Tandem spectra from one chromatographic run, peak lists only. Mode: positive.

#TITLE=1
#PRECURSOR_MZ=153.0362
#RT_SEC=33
No.	peak_mz	RelativeIntensity
1	108.0799	42
2	110.0354	100
3	111.0384	29
4	133.9247	25

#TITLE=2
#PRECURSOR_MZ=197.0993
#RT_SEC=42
No.	peak_mz	RelativeIntensity
1	81.0336	21
2	82.0368	28
3	89.0504	20
4	96.0449	32
5	101.0591	54
6	102.0664	25
7	134.0870	36
8	156.9643	22
9	157.0603	20
10	171.0887	38
11	183.0277	20
12	195.0293	19
13	197.0999	100

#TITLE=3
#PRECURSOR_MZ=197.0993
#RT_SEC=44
No.	peak_mz	RelativeIntensity
1	81.0352	16
2	95.0511	25
3	96.0449	100
4	101.0579	19
5	126.9732	14
6	174.9828	18
7	179.0824	19
8	179.1398	26
9	190.9560	19
10	191.9521	31

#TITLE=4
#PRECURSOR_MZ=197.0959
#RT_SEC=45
No.	peak_mz	RelativeIntensity
1	95.0177	9
2	96.0448	67
3	101.0592	32
4	110.0575	11
5	150.0594	12
6	173.0507	14
7	179.9801	9
8	188.9291	7
9	192.9998	9
10	195.0429	14
11	195.2251	8
12	197.0997	100

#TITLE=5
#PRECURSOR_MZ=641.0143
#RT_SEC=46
No.	peak_mz	RelativeIntensity
1	191.9540	25
2	239.0074	22
3	248.9095	23
4	272.0243	22
5	280.8294	20
6	283.0552	27
7	295.9467	20
8	393.9560	22
9	397.9576	28
10	413.9557	20
11	451.8054	33
12	456.8445	33
13	464.9833	29
14	518.0042	19
15	577.0234	25
16	602.0013	23
17	641.0064	100

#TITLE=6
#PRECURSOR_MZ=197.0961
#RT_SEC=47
No.	peak_mz	RelativeIntensity
1	83.0864	14
2	96.0452	100
3	101.0615	31
4	125.0025	24
5	128.9496	18
6	151.0626	18
7	174.9879	17
8	175.0201	21
9	186.0117	21
10	194.9892	22

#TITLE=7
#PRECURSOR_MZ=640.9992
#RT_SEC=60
No.	peak_mz	RelativeIntensity
1	85.0565	35
2	210.0533	25
3	242.9333	18
4	288.9196	26
5	335.0603	34
6	338.9612	17
7	364.7884	20
8	374.9841	18
9	395.0652	26
10	461.0941	16
11	481.9994	45
12	522.0073	18
13	526.7703	23
14	544.8146	30
15	547.0388	19
16	552.6060	29
17	563.9254	34
18	602.0145	21
19	604.0276	24
20	637.9699	17
21	640.9940	100

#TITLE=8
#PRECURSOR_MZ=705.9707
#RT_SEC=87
No.	peak_mz	RelativeIntensity
1	224.9808	11
2	229.9863	5
3	245.9335	7
4	292.9394	9
5	391.9785	7
6	430.3618	7
7	435.9780	7
8	455.9844	6
9	476.3523	7
10	534.6796	6
11	541.8109	5
12	548.0378	8
13	568.9577	6
14	569.8964	6
15	602.0140	15
16	604.0178	7
17	614.9554	5
18	622.0345	6
19	637.7637	11
20	644.0114	100
21	644.9692	6
22	645.0126	11
23	657.1643	13
24	657.9659	6
25	678.7770	6
26	686.9719	6
27	690.0187	6
28	705.9784	50

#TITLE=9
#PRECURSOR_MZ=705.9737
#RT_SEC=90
No.	peak_mz	RelativeIntensity
1	206.9598	10
2	246.9211	7
3	254.9150	7
4	257.9151	8
5	335.0582	8
6	350.1217	6
7	355.9509	8
8	413.9681	6
9	421.2364	6
10	497.9904	7
11	518.0016	5
12	562.0097	5
13	582.0148	8
14	592.9529	5
15	598.8597	5
16	602.0233	12
17	644.0114	73
18	645.0157	11
19	646.0302	10
20	646.9908	5
21	650.9173	5
22	656.4047	5
23	656.7797	5
24	659.0580	7
25	662.9743	6
26	685.9613	8
27	688.0199	5
28	705.9800	100

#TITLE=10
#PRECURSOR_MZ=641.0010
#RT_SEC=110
No.	peak_mz	RelativeIntensity
1	217.1069	21
2	246.9787	15
3	291.0917	18
4	336.9514	23
5	362.7724	18
6	362.9891	18
7	404.9854	19
8	455.9888	15
9	474.1713	18
10	476.7998	23
11	498.0000	23
12	518.0049	22
13	532.7801	21
14	541.0184	17
15	579.9659	17
16	582.0242	18
17	602.0205	100
18	616.9682	18
19	641.0070	84

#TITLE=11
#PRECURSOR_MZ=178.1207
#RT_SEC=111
No.	peak_mz	RelativeIntensity
1	91.0576	8
2	97.9900	4
3	107.0716	4
4	119.0499	32
5	133.0853	5
6	140.9489	8
7	141.9595	6
8	149.0043	5
9	153.0473	7
10	153.9802	6
11	158.9614	5
12	178.1227	100

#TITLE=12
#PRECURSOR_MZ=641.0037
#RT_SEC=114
No.	peak_mz	RelativeIntensity
1	202.9775	30
2	229.9137	20
3	246.9143	34
4	252.9368	51
5	264.0882	39
6	342.0834	22
7	346.9614	40
8	362.9626	31
9	384.8517	24
10	387.1920	21
11	475.0308	21
12	518.8437	32
13	549.8206	24
14	554.1563	25
15	575.9200	24
16	602.0150	57
17	604.0258	29
18	641.0011	100

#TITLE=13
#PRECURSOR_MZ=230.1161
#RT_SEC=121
No.	peak_mz	RelativeIntensity
1	107.0841	9
2	129.0524	8
3	145.0092	5
4	165.0308	7
5	201.9469	6
6	206.9241	6
7	211.0905	9
8	212.9993	6
9	215.0939	36
10	216.0918	7
11	230.1160	100

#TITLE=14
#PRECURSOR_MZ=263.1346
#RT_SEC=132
No.	peak_mz	RelativeIntensity
1	82.0635	4
2	100.0781	2
3	122.0569	2
4	148.0714	2
5	151.0568	4
6	163.0808	2
7	184.1085	2
8	193.0578	2
9	196.9536	2
10	198.9661	3
11	200.9157	3
12	205.0491	2
13	205.0849	5
14	205.9028	2
15	220.0873	3
16	226.1087	3
17	244.1011	2
18	247.0073	4
19	261.1297	100
20	263.1369	41

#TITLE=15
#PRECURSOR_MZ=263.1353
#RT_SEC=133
No.	peak_mz	RelativeIntensity
1	123.0259	2
2	147.9475	3
3	219.0794	2
4	259.7212	2
5	261.1282	100
6	263.1349	32

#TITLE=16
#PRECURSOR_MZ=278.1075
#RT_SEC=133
No.	peak_mz	RelativeIntensity
1	114.0661	12
2	120.0811	15
3	132.0795	11
4	134.0637	13
5	149.0440	8
6	180.0867	12
7	182.0659	14
8	204.9859	12
9	206.0691	12
10	207.0378	16
11	213.9463	12
12	218.1083	15
13	219.0908	9
14	231.9309	14
15	232.9977	12
16	233.0664	7
17	233.1199	10
18	234.1020	11
19	260.1354	12
20	261.0495	8
21	275.0986	7
22	276.1135	100

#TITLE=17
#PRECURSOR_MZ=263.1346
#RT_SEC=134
No.	peak_mz	RelativeIntensity
1	190.1311	2
2	250.7803	2
3	261.1288	100
4	263.1352	30

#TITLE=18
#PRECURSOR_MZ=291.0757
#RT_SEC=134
No.	peak_mz	RelativeIntensity
1	99.0614	8
2	127.0318	5
3	134.9754	6
4	147.0442	6
5	151.0667	8
6	170.0800	7
7	173.9949	4
8	187.1029	5
9	221.0692	8
10	225.1017	4
11	227.1991	4
12	231.0469	3
13	231.0875	6
14	245.1120	5
15	246.1125	5
16	249.0339	7
17	260.0931	5
18	267.0526	7
19	276.1168	4
20	277.1370	6
21	289.0903	100
22	289.1617	8
23	289.3387	5
24	291.0787	31

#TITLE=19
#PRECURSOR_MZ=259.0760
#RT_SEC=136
No.	peak_mz	RelativeIntensity
1	153.0942	35
2	182.9581	55
3	187.0595	37
4	192.0555	36
5	197.0085	32
6	217.0085	33
7	223.1120	24
8	234.9543	23
9	236.9091	39
10	242.0420	31
11	242.0871	33
12	257.2440	32
13	259.0739	100

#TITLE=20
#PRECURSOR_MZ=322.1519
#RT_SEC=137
No.	peak_mz	RelativeIntensity
1	171.0663	5
2	185.0596	9
3	192.0181	7
4	204.0160	7
5	215.1304	6
6	220.0867	9
7	222.0963	5
8	233.0792	10
9	236.0579	7
10	247.1779	8
11	275.0478	9
12	277.0807	10
13	292.9361	6
14	297.0292	8
15	303.1424	100
16	304.1450	26
17	305.1688	8
18	312.1794	6
19	315.1870	7
20	318.0783	6
21	320.1094	15
22	322.1525	27

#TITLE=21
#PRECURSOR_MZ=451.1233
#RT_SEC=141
No.	peak_mz	RelativeIntensity
1	97.0100	6
2	152.8893	6
3	168.9612	6
4	205.0846	7
5	210.0884	8
6	219.1343	5
7	237.0068	5
8	265.1129	9
9	312.0814	5
10	320.0728	10
11	331.1703	15
12	335.1656	7
13	359.0985	7
14	359.2440	9
15	373.0490	6
16	405.1761	8
17	408.1682	5
18	411.0752	8
19	414.9931	7
20	421.0314	7
21	433.1762	6
22	438.1057	9
23	445.8103	8
24	448.2084	7
25	449.1762	5
26	451.1190	100

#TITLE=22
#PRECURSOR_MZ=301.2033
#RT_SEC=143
No.	peak_mz	RelativeIntensity
1	89.0600	31
2	133.0849	25
3	177.1116	12
4	239.1489	2
5	283.1736	100
6	284.1779	12
7	285.1776	2

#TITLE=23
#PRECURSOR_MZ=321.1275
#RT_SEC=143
No.	peak_mz	RelativeIntensity
1	171.1370	2
2	217.0957	3
3	236.0584	3
4	261.1304	4
5	275.1114	3
6	276.1117	2
7	305.7983	2
8	319.1364	100
9	321.1322	25

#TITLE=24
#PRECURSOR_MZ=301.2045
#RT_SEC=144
No.	peak_mz	RelativeIntensity
1	89.0601	22
2	90.0633	2
3	133.0847	25
4	177.1109	12
5	195.1206	3
6	239.1461	3
7	283.1735	100
8	284.1779	13
9	285.1804	2

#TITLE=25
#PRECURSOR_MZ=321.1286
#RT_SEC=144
No.	peak_mz	RelativeIntensity
1	261.1307	12
2	319.1361	100
3	321.1324	11

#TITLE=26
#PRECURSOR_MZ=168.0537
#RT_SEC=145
No.	peak_mz	RelativeIntensity
1	84.9602	10
2	89.0615	5
3	91.0554	5
4	125.9876	8
5	126.0412	20
6	126.0730	5
7	126.1121	3
8	130.9991	4
9	132.9819	4
10	139.0538	5
11	139.0751	4
12	145.0608	5
13	146.0438	14
14	148.0572	9
15	151.0223	5
16	151.9993	6
17	155.0430	7
18	156.0444	4
19	162.0033	4
20	168.0543	100

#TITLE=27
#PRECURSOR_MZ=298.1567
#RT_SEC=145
No.	peak_mz	RelativeIntensity
1	87.0443	5
2	89.0607	73
3	103.0402	40
4	103.0744	6
5	131.0695	13
6	133.0850	48
7	147.0621	8
8	154.0566	3
9	163.0955	3
10	165.1112	2
11	175.0956	6
12	177.1113	33
13	178.1152	3
14	179.1166	3
15	191.0889	6
16	195.1235	10
17	207.1208	3
18	221.1406	5
19	231.0237	2
20	239.1523	2
21	251.1487	12
22	269.1566	3
23	270.1575	3
24	279.1398	6
25	283.1735	100
26	284.1742	2
27	298.1572	4

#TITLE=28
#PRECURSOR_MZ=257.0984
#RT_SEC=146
No.	peak_mz	RelativeIntensity
1	97.0289	6
2	107.0852	7
3	109.1003	9
4	159.0868	8
5	165.0567	8
6	179.1196	4
7	189.0182	4
8	212.0809	5
9	218.1040	6
10	222.9417	6
11	226.8831	4
12	232.9881	5
13	235.0059	5
14	238.0740	14
15	239.1018	11
16	246.0789	7
17	250.9375	6
18	257.0991	100

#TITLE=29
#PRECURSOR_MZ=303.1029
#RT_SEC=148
No.	peak_mz	RelativeIntensity
1	82.0502	5
2	107.0714	5
3	113.0649	5
4	133.0640	5
5	134.0864	6
6	135.0236	5
7	144.1248	7
8	147.0414	6
9	163.1224	6
10	168.0688	6
11	175.0660	6
12	199.1079	4
13	210.9951	5
14	223.0827	8
15	225.0744	7
16	225.1075	6
17	231.0811	5
18	239.0302	9
19	253.8750	6
20	258.1012	5
21	261.8892	6
22	263.8994	4
23	267.9672	7
24	285.1452	4
25	287.1077	5
26	301.1459	5
27	301.2435	5
28	303.1034	100

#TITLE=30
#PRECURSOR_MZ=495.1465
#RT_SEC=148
No.	peak_mz	RelativeIntensity
1	121.1001	4
2	139.0781	6
3	143.0562	5
4	184.0872	6
5	195.0625	4
6	215.0866	7
7	268.9271	4
8	285.0351	5
9	307.0991	5
10	316.1884	4
11	322.1201	4
12	332.1790	4
13	357.1112	6
14	357.1791	4
15	375.2039	12
16	376.1961	6
17	382.9795	5
18	386.9427	4
19	398.0371	5
20	405.1632	4
21	406.4832	6
22	429.0518	4
23	443.2113	4
24	449.1708	4
25	483.5290	5
26	492.1729	4
27	493.1673	4
28	495.1457	100

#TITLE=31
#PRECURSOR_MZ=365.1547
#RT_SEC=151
No.	peak_mz	RelativeIntensity
1	363.1604	100
2	365.1551	59

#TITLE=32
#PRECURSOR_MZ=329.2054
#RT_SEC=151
No.	peak_mz	RelativeIntensity
1	89.0603	82
2	90.0645	6
3	133.0854	100
4	134.0894	9
5	177.1117	29
6	178.1159	2
7	221.1369	8
8	239.1477	7
9	283.1724	9
10	284.1803	2
11	327.1998	81
12	329.2086	5

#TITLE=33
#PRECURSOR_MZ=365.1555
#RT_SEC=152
No.	peak_mz	RelativeIntensity
1	305.1604	4
2	363.1614	100
3	365.1562	53

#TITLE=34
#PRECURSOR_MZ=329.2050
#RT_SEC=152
No.	peak_mz	RelativeIntensity
1	87.0443	3
2	89.0602	98
3	90.0635	2
4	107.0711	3
5	133.0855	100
6	134.0884	8
7	177.1109	43
8	178.1135	5
9	195.1208	3
10	221.1362	11
11	239.1479	8
12	283.1699	5
13	327.2007	88

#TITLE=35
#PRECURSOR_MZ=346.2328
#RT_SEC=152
No.	peak_mz	RelativeIntensity
1	89.0599	38
2	90.0620	2
3	107.0696	2
4	133.0854	43
5	134.0882	4
6	177.1107	16
7	178.1141	3
8	221.1350	2
9	239.1464	3
10	283.1726	5
11	327.2000	100
12	328.2036	22
13	329.2037	6
14	344.2264	6

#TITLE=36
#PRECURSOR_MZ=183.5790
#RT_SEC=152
No.	peak_mz	RelativeIntensity
1	97.9709	5
2	112.9567	6
3	113.0347	8
4	113.9657	12
5	118.9899	11
6	122.0397	7
7	123.0800	8
8	126.0439	13
9	131.9756	8
10	137.0123	10
11	139.0523	12
12	141.9602	15
13	149.9883	7
14	152.0595	8
15	159.9626	12
16	161.0636	100
17	163.0245	24
18	163.1149	5
19	171.9920	6
20	177.9788	9
21	179.9493	8
22	181.0385	40
23	181.7960	6

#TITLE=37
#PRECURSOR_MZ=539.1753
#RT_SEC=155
No.	peak_mz	RelativeIntensity
1	140.9917	5
2	221.0899	6
3	256.0529	8
4	259.0040	4
5	283.1086	5
6	295.0282	6
7	305.1429	5
8	313.0423	5
9	375.2042	8
10	389.4297	8
11	413.0156	5
12	419.2209	30
13	420.2349	5
14	427.4737	5
15	442.1372	7
16	457.1937	5
17	459.1558	4
18	465.6546	8
19	466.2039	4
20	466.5257	5
21	468.0583	6
22	468.1146	5
23	472.4986	7
24	520.1929	6
25	524.1243	6
26	536.1830	10
27	537.2067	10
28	539.1812	100

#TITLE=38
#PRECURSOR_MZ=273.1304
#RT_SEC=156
No.	peak_mz	RelativeIntensity
1	81.0682	10
2	84.9615	9
3	142.0318	7
4	144.1048	10
5	163.1109	11
6	172.0228	5
7	175.0025	9
8	218.0698	7
9	243.1083	7
10	255.0774	6
11	256.1753	7
12	273.1316	100

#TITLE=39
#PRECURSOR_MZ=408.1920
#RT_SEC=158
No.	peak_mz	RelativeIntensity
1	117.9936	6
2	127.0329	4
3	130.0674	5
4	131.0600	5
5	155.0694	5
6	177.9366	5
7	203.1113	6
8	222.0361	4
9	226.0923	4
10	228.0500	4
11	236.1746	8
12	248.0946	4
13	261.1288	6
14	277.1188	5
15	305.1446	11
16	316.9089	4
17	321.1116	4
18	322.1045	5
19	339.2069	4
20	347.2115	4
21	359.2480	10
22	359.4272	7
23	363.1631	25
24	367.8999	4
25	373.0719	5
26	406.1578	10
27	406.2302	5
28	408.1920	100

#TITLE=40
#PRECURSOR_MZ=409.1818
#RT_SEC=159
No.	peak_mz	RelativeIntensity
1	231.0909	2
2	294.0834	2
3	349.1826	3
4	407.1877	80
5	409.1838	100

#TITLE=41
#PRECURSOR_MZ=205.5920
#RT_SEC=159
No.	peak_mz	RelativeIntensity
1	100.9905	5
2	126.0479	4
3	135.0463	5
4	137.0131	4
5	140.0470	5
6	143.0019	3
7	145.0138	12
8	148.0535	10
9	152.0579	6
10	160.9403	9
11	161.0651	100
12	162.0624	7
13	163.0317	16
14	174.0670	6
15	175.0800	7
16	177.0447	5
17	178.9977	5
18	183.0794	78
19	184.0781	18
20	189.0414	16

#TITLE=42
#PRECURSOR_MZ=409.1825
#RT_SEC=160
No.	peak_mz	RelativeIntensity
1	349.1815	10
2	350.1848	2
3	407.1879	100
4	409.1850	17

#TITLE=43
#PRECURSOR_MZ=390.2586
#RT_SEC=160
No.	peak_mz	RelativeIntensity
1	89.0604	49
2	133.0853	34
3	134.0887	3
4	177.1119	22
5	221.1387	6
6	283.1745	4
7	327.1990	4
8	371.2270	100
9	372.2310	26
10	373.2292	6
11	388.2541	15

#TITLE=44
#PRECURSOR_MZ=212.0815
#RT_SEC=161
No.	peak_mz	RelativeIntensity
1	81.0373	27
2	84.9629	14
3	119.0079	16
4	124.9919	16
5	126.0444	39
6	131.9294	15
7	139.0495	69
8	141.0921	12
9	148.0557	24
10	151.0275	11
11	153.1247	16
12	161.0639	100
13	162.0119	22
14	169.0612	24
15	183.0787	87
16	184.0840	15
17	195.0487	22
18	195.1152	16
19	195.1368	17
20	201.0169	14
21	204.0562	19
22	206.0496	15
23	208.0601	16

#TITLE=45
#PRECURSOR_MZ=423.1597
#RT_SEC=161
No.	peak_mz	RelativeIntensity
1	145.0199	7
2	163.0267	4
3	172.0751	5
4	203.0700	5
5	207.0507	4
6	208.0555	5
7	210.1024	4
8	225.0622	4
9	235.1448	4
10	251.0800	8
11	257.0894	4
12	265.0740	5
13	274.0850	4
14	277.0979	9
15	302.1407	5
16	321.1121	4
17	324.0672	4
18	326.9746	5
19	339.0526	5
20	357.6812	5
21	363.1566	19
22	387.0292	6
23	391.8949	6
24	394.0140	4
25	403.0676	5
26	421.1098	4
27	421.1690	100
28	423.1567	87

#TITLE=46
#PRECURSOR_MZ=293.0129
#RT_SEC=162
No.	peak_mz	RelativeIntensity
1	95.0583	7
2	96.0446	5
3	98.9745	5
4	123.1181	9
5	131.0544	8
6	142.1211	7
7	151.0407	7
8	154.9997	5
9	157.0805	6
10	175.0389	7
11	189.9909	6
12	193.1395	16
13	194.0810	6
14	200.0412	8
15	200.8729	6
16	204.9698	6
17	205.0351	6
18	206.0780	6
19	214.0912	10
20	234.0803	10
21	245.1433	6
22	262.1018	5
23	265.0814	6
24	271.0400	6
25	290.0105	6
26	291.1281	13
27	291.1700	10
28	293.0123	100

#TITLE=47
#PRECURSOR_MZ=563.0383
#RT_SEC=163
No.	peak_mz	RelativeIntensity
1	271.0287	13
2	293.0124	100
3	294.0159	14
4	295.0077	12
5	311.0238	10
6	363.0219	2
7	481.2606	3
8	549.2881	2

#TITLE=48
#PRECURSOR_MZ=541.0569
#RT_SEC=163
No.	peak_mz	RelativeIntensity
1	108.0453	2
2	156.0108	50
3	157.0135	3
4	271.0311	100
5	272.0338	12
6	273.0290	8

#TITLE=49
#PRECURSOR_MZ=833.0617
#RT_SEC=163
No.	peak_mz	RelativeIntensity
1	271.0312	3
2	293.0129	100
3	294.0136	11
4	295.0078	8
5	311.0239	5
6	563.0380	15
7	564.0438	4
8	565.0398	3

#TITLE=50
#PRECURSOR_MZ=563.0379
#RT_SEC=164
No.	peak_mz	RelativeIntensity
1	156.0154	2
2	271.0312	10
3	293.0114	100
4	294.0156	10
5	295.0136	6
6	295.1553	2
7	311.0247	6

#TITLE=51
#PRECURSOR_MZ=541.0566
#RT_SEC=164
No.	peak_mz	RelativeIntensity
1	156.0107	43
2	157.0132	4
3	271.0307	100
4	272.0359	15
5	273.0266	11

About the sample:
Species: Homo sapiens
Acquired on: maXis
Study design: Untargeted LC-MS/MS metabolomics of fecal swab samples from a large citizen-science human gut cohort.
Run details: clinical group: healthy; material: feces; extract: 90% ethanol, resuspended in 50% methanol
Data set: AmericanGut3K dataset
MassIVE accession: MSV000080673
